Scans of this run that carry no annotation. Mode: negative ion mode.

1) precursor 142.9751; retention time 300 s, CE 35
strong (>30%): 59.014

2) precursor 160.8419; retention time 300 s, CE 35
strong (>30%): 160.842
medium (5-30%): 52.933 59.013 67.926 120.019

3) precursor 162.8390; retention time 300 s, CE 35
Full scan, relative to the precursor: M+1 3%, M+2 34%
strong (>30%): 162.839
medium (5-30%): 51.340 61.988 67.546 67.962 84.777 131.406

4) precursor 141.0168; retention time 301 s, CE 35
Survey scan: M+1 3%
strong (>30%): 59.014
weak (<5%): 97.065

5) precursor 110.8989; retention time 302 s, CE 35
strong (>30%): 58.000 59.035 70.969

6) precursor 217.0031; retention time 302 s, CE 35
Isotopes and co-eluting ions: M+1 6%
strong (>30%): 59.014
medium (5-30%): 51.660 63.294 174.993
weak (<5%): 50.997 55.697 57.462 57.690 61.525 70.469 75.250 94.853 144.792 199.508

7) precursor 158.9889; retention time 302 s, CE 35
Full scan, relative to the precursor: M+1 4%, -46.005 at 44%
strong (>30%): 59.014
medium (5-30%): 61.018

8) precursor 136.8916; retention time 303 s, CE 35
strong (>30%): 99.925 136.891
medium (5-30%): 51.005 55.082 65.888 87.026 93.034 93.045 109.943 134.973

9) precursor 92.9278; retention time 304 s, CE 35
strong (>30%): 50.034 65.014 65.998 75.976

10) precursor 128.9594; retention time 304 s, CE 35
strong (>30%): 54.085 60.930 78.884 84.033 90.070

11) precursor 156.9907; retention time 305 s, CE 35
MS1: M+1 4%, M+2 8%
strong (>30%): 59.014

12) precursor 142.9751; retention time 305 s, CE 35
strong (>30%): 59.014

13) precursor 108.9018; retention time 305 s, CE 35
strong (>30%): 50.855 51.951 73.972 78.563 82.060 90.456

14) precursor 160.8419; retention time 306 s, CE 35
strong (>30%): 160.842
medium (5-30%): 58.536 73.118 78.314 78.861 79.128 94.763 118.190 129.069

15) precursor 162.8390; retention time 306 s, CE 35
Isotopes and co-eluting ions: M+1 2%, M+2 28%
strong (>30%): 162.838
medium (5-30%): 57.268 59.603 61.792 61.988 68.919 70.527 72.134 86.703 93.496 112.613 147.708

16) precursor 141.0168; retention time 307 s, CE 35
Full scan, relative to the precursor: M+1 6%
strong (>30%): 59.014
weak (<5%): 97.065

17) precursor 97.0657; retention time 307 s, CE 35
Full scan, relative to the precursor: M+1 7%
strong (>30%): 60.993
medium (5-30%): 53.160 74.534 86.309 94.679 95.380

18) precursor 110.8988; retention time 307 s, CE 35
strong (>30%): 60.052 63.063 73.933

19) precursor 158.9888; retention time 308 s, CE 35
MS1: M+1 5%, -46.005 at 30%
strong (>30%): 59.014
medium (5-30%): 61.018
weak (<5%): 60.017

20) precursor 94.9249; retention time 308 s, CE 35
strong (>30%): 83.466 91.154 91.397 92.519 94.924

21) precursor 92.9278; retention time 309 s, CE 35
strong (>30%): 59.013 65.014 68.899

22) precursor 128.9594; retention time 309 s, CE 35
strong (>30%): 50.268 55.309 65.135 66.398 68.798 69.808 92.989 93.083 93.562 105.275 109.627 125.488

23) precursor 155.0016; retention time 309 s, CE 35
strong (>30%): 59.014

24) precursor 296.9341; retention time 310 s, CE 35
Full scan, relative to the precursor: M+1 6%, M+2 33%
strong (>30%): 179.011 183.012 183.077 223.001 261.053
medium (5-30%): 53.062 82.103 92.927 137.817 151.845 184.036 196.771 242.126 243.881

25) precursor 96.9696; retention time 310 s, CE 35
strong (>30%): 60.993
medium (5-30%): 53.982 58.462 72.199

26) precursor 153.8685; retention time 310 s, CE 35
strong (>30%): 109.087 149.977 149.983 149.990 150.004 150.016 153.868
medium (5-30%): 72.880 79.961 89.098 116.019

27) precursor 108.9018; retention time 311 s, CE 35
strong (>30%): 61.921 67.030 89.950 104.125

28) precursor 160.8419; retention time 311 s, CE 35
strong (>30%): 160.842
medium (5-30%): 59.013 62.935 81.885 101.872 106.966

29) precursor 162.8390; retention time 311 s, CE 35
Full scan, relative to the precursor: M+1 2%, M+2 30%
strong (>30%): 162.839
medium (5-30%): 55.303 74.200 77.398 86.193 93.006 133.269 141.502 151.139

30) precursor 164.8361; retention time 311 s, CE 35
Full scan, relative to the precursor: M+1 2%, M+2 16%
strong (>30%): 75.008 164.836
medium (5-30%): 53.007 69.922 83.918

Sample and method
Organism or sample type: Vibrio cholerae
Mass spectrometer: Thermo Fusion Orbitrap
Study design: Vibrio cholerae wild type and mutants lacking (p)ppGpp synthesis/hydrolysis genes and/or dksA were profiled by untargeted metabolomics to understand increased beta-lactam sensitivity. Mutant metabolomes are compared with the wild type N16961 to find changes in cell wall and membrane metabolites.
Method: hilic neg
Strain: N16961 background
Material: bacterial cells
Sample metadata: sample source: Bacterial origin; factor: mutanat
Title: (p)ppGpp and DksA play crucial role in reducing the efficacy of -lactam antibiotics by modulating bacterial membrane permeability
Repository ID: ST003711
